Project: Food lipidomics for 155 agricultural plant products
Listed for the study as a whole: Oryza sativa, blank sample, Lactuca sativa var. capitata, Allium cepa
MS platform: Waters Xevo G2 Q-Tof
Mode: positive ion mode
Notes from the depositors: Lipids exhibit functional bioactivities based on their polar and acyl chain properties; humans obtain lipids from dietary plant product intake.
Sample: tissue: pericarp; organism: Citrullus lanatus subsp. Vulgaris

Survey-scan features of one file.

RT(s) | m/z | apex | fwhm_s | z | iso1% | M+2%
407 | 796.806 | 3.4e2 | 3 | - | - | -
407 | 786.590 | 7.7e2 | 2 | - | - | -
407 | 751.626 | 5.5e2 | 3 | - | - | -
407 | 667.680 | 4.9e2 | 3 | - | - | -
407 | 156.141 | 3.6e2 | 1 | - | - | -
408 | 156.115 | 6.9e2 | 1 | - | - | -
408 | 137.110 | 3.6e2 | 2 | - | - | -
408 | 740.718 | 3.2e2 | 4 | - | - | -
408 | 738.756 | 5.3e2 | 2 | - | - | -
408 | 129.102 | 4.8e2 | 6 | - | - | -
408 | 666.670 | 4.2e2 | 3 | - | - | -
408 | 1058.826 | 5.2e2 | 6 | - | - | -
408 | 671.622 | 5.2e2 | 3 | - | - | -
408 | 750.575 | 3.9e2 | 1 | - | - | -
408 | 712.628 | 3.3e2 | 1 | - | - | -
409 | 425.376 | 1.1e3 | 3 | - | - | -
409 | 637.564 | 4.7e2 | 5 | - | - | -
409 | 338.338 | 4.5e2 | 7 | - | - | -
409 | 720.644 | 9.7e2 | 1 | - | - | -
409 | 636.568 | 1.2e3 | 3 | - | - | -
409 | 479.519 | 4.8e2 | 2 | - | - | -
409 | 1249.907 | 4.7e2 | 2 | - | - | -
409 | 751.614 | 3.8e2 | 3 | - | - | -
410 | 183.149 | 9.8e2 | 5 | - | - | -
410 | 137.108 | 4.6e2 | 2 | - | - | -
410 | 958.773 | 3.6e2 | 2 | - | - | -
410 | 690.504 | 3.3e2 | 3 | - | - | -
410 | 371.315 | 7.1e2 | 2 | - | - | -
410 | 892.537 | 4.9e2 | 11 | - | - | -
410 | 1464.960 | 1.3e3 | 2 | - | - | -
410 | 427.380 | 7.6e2 | 7 | - | - | -
410 | 1058.807 | 7.0e2 | 2 | - | - | -
410 | 436.488 | 6.2e2 | 4 | - | - | -
410 | 535.435 | 4.1e2 | 2 | - | - | -
410 | 1244.947 | 8.7e2 | 4 | 1 | 79 | -
410 | 171.147 | 8.0e2 | 3 | - | - | -
410 | 1466.985 | 5.7e2 | 2 | - | - | -
410 | 717.680 | 4.8e2 | 3 | - | - | -
410 | 859.700 | 4.0e2 | 4 | - | - | -
410 | 1014.803 | 4.0e2 | 1 | - | - | -
410 | 1250.915 | 3.7e2 | 2 | - | - | -
411 | 1057.777 | 9.5e2 | 3 | - | - | -
411 | 907.526 | 4.7e2 | 4 | - | - | -
411 | 1463.975 | 4.6e2 | 2 | - | - | -
411 | 716.654 | 4.1e2 | 2 | - | - | -
411 | 807.547 | 3.5e2 | 2 | - | - | -
411 | 635.592 | 3.3e2 | 1 | - | - | -
411 | 700.656 | 1.2e3 | 2 | - | - | -
411 | 438.474 | 1.2e3 | 2 | - | - | -
411 | 749.605 | 6.6e2 | 4 | - | - | -
411 | 1008.817 | 6.5e2 | 2 | - | - | -
411 | 759.574 | 5.3e2 | 6 | - | - | -
411 | 125.109 | 5.1e2 | 4 | - | - | -
411 | 873.540 | 4.3e2 | 3 | - | - | -
411 | 498.524 | 4.0e2 | 1 | - | - | -
411 | 149.928 | 7.3e2 | 4 | - | - | -
411 | 779.634 | 5.3e2 | 2 | - | - | -
411 | 1009.795 | 5.1e2 | 3 | - | - | -
411 | 750.596 | 4.8e2 | 2 | - | - | -
411 | 581.467 | 3.7e2 | 2 | - | - | -
411 | 190.959 | 1.1e3 | 6 | - | - | -
411 | 149.024 | 9.7e2 | 14 | - | - | -
411 | 659.626 | 9.7e2 | 2 | - | - | -
411 | 670.617 | 8.0e2 | 3 | - | - | -
411 | 712.658 | 6.4e2 | 2 | - | - | -
411 | 674.595 | 4.2e2 | 6 | - | - | -
412 | 426.387 | 6.7e2 | 2 | - | - | -
412 | 660.642 | 6.6e2 | 3 | - | - | -
412 | 1054.843 | 5.4e2 | 2 | - | - | -
412 | 1448.979 | 3.2e2 | 2 | - | - | -
412 | 128.108 | 1.2e3 | 5 | - | - | -
412 | 701.668 | 7.1e2 | 4 | - | - | -
412 | 199.171 | 6.5e2 | 5 | - | - | -
412 | 156.139 | 4.5e2 | 4 | - | - | -
412 | 301.219 | 4.4e2 | 2 | - | - | -
412 | 1008.797 | 3.3e2 | 2 | - | - | -
412 | 149.021 | 8.3e2 | 3 | - | - | -
412 | 392.278 | 5.8e2 | 5 | - | - | -
412 | 909.255 | 4.1e2 | 3 | - | - | -
412 | 710.695 | 3.8e2 | 4 | - | - | -
412 | 207.163 | 3.8e2 | 6 | - | - | -
412 | 409.381 | 7.8e2 | 2 | - | - | -
412 | 716.675 | 6.4e2 | 1 | - | - | -
412 | 279.157 | 6.4e2 | 6 | - | - | -
412 | 498.515 | 4.8e2 | 3 | - | - | -
412 | 1469.924 | 4.7e2 | 3 | - | - | -
412 | 670.640 | 4.0e2 | 2 | - | - | -
412 | 857.534 | 3.3e2 | 3 | - | - | -
413 | 1464.993 | 1.4e3 | 8 | 1 | 101 | -
413 | 907.251 | 9.8e2 | 4 | - | - | -
413 | 673.587 | 8.6e2 | 1 | - | - | -
413 | 906.265 | 8.4e2 | 3 | - | - | -
413 | 760.574 | 5.8e2 | 3 | - | - | -
413 | 811.738 | 5.8e2 | 4 | - | - | -
413 | 536.428 | 3.4e2 | 2 | - | - | -
413 | 139.123 | 6.6e2 | 6 | - | - | -
413 | 750.589 | 4.7e2 | 2 | - | - | -
413 | 678.673 | 3.2e2 | 4 | - | - | -
414 | 906.253 | 1.0e3 | 5 | 1 | 89 | -
414 | 749.625 | 7.1e2 | 3 | - | - | -
414 | 766.644 | 3.7e2 | 3 | - | - | -
414 | 784.599 | 3.2e2 | 4 | - | - | -
414 | 155.117 | 7.5e2 | 12 | - | - | -
414 | 812.738 | 5.5e2 | 5 | - | - | -
414 | 142.123 | 5.4e2 | 12 | - | - | -
414 | 580.470 | 3.4e2 | 3 | - | - | -
414 | 893.540 | 9.9e2 | 2 | - | - | -
414 | 756.550 | 8.4e2 | 8 | - | - | -
414 | 673.602 | 4.4e2 | 2 | - | - | -
414 | 149.023 | 9.8e2 | 4 | - | - | -
414 | 780.655 | 4.8e2 | 8 | - | - | -
415 | 908.266 | 6.5e2 | 4 | - | - | -
415 | 1462.965 | 6.1e2 | 3 | - | - | -
415 | 755.671 | 4.4e2 | 2 | - | - | -
415 | 149.932 | 1.2e3 | 2 | - | - | -
415 | 535.417 | 7.7e2 | 2 | - | - | -
415 | 894.544 | 5.9e2 | 6 | - | - | -
415 | 750.605 | 4.4e2 | 3 | - | - | -
415 | 786.603 | 3.8e2 | 3 | - | - | -
415 | 574.557 | 3.8e2 | 4 | - | - | -
415 | 751.599 | 5.3e2 | 4 | - | - | -
416 | 874.754 | 4.1e2 | 3 | - | - | -
416 | 129.105 | 4.1e2 | 4 | - | - | -
416 | 425.369 | 3.4e2 | 4 | - | - | -
416 | 251.183 | 3.4e2 | 6 | - | - | -
416 | 632.607 | 3.7e2 | 4 | - | - | -
417 | 626.648 | 6.2e2 | 7 | - | - | -
417 | 779.654 | 6.2e2 | 12 | - | - | -
417 | 873.642 | 5.4e2 | 3 | - | - | -
417 | 427.366 | 4.1e2 | 4 | - | - | -
418 | 673.588 | 6.0e2 | 3 | - | - | -
418 | 1464.964 | 5.2e2 | 4 | - | - | -
418 | 612.637 | 3.9e2 | 5 | - | - | -
418 | 667.665 | 1.2e3 | 4 | - | - | -
418 | 640.657 | 1.1e3 | 5 | 1 | 25 | -
418 | 696.688 | 6.7e2 | 5 | - | - | -
418 | 812.639 | 6.2e2 | 4 | - | - | -
419 | 631.598 | 8.4e2 | 5 | - | - | -
419 | 759.575 | 6.8e2 | 2 | - | - | -
419 | 886.742 | 4.9e2 | 5 | - | - | -
419 | 674.604 | 3.7e2 | 3 | - | - | -
419 | 829.659 | 6.4e2 | 3 | - | - | -
419 | 756.568 | 5.9e2 | 3 | - | - | -
419 | 784.571 | 5.8e2 | 4 | - | - | -
419 | 665.612 | 3.5e2 | 3 | - | - | -
420 | 519.507 | 6.0e2 | 4 | - | - | -
420 | 687.588 | 5.7e2 | 5 | - | - | -
420 | 392.281 | 4.3e2 | 2 | - | - | -
420 | 1078.883 | 4.1e2 | 3 | - | - | -
420 | 409.378 | 6.3e2 | 7 | - | - | -
420 | 812.622 | 3.7e2 | 4 | - | - | -
420 | 111.093 | 3.2e2 | 6 | - | - | -
421 | 183.150 | 5.8e2 | 6 | - | - | -
421 | 206.157 | 5.8e2 | 2 | - | - | -
421 | 667.648 | 5.6e2 | 3 | - | - | -
421 | 757.569 | 4.1e2 | 2 | - | - | -
421 | 552.425 | 3.3e2 | 3 | - | - | -
421 | 780.542 | 3.2e2 | 3 | - | - | -
421 | 846.306 | 1.3e3 | 4 | 1 | 81 | 75
421 | 151.123 | 5.7e2 | 15 | - | - | -
421 | 338.346 | 4.9e2 | 4 | - | - | -
421 | 759.590 | 3.7e2 | 2 | - | - | -
421 | 846.292 | 1.4e3 | 4 | - | - | -
421 | 876.706 | 5.6e2 | 4 | 1 | 46 | -
421 | 923.763 | 3.3e2 | 2 | - | - | -
422 | 829.649 | 1.3e3 | 3 | - | - | -
422 | 580.463 | 6.9e2 | 4 | - | - | -
422 | 1465.968 | 3.8e2 | 2 | - | - | -
422 | 784.551 | 3.4e2 | 2 | - | - | -
422 | 684.645 | 3.4e2 | 6 | - | - | -
422 | 1028.824 | 4.7e2 | 1 | - | - | -
422 | 301.218 | 4.6e2 | 5 | - | - | -
422 | 207.163 | 4.0e2 | 3 | - | - | -
422 | 156.139 | 3.7e2 | 3 | - | - | -
422 | 190.959 | 8.6e2 | 2 | - | - | -
422 | 722.666 | 6.8e2 | 1 | - | - | -
422 | 125.108 | 4.7e2 | 3 | - | - | -
422 | 680.690 | 3.9e2 | 5 | - | - | -
422 | 149.931 | 1.1e3 | 5 | - | - | -
422 | 830.652 | 4.5e2 | 5 | - | - | -
422 | 760.584 | 3.6e2 | 3 | - | - | -
422 | 724.684 | 3.2e2 | 7 | - | - | -
423 | 894.557 | 4.3e2 | 2 | - | - | -
423 | 756.560 | 8.0e2 | 3 | - | - | -
423 | 167.035 | 6.9e2 | 1 | - | - | -
423 | 811.627 | 4.7e2 | 6 | - | - | -
423 | 777.641 | 3.4e2 | 5 | - | - | -
423 | 450.369 | 3.4e2 | 3 | - | - | -
423 | 190.956 | 9.6e2 | 2 | - | - | -
423 | 756.548 | 8.5e2 | 3 | - | - | -
423 | 766.663 | 8.2e2 | 2 | - | - | -
423 | 663.609 | 7.8e2 | 3 | - | - | -
423 | 723.685 | 4.0e2 | 5 | - | - | -
423 | 635.630 | 3.9e2 | 4 | - | - | -
424 | 758.556 | 7.6e2 | 1 | 1 | 66 | -
424 | 749.610 | 6.7e2 | 2 | - | - | -
424 | 784.564 | 4.4e2 | 4 | - | - | -
424 | 780.556 | 3.3e2 | 2 | - | - | -
424 | 171.150 | 8.2e2 | 3 | - | - | -
424 | 142.121 | 5.9e2 | 1 | - | - | -
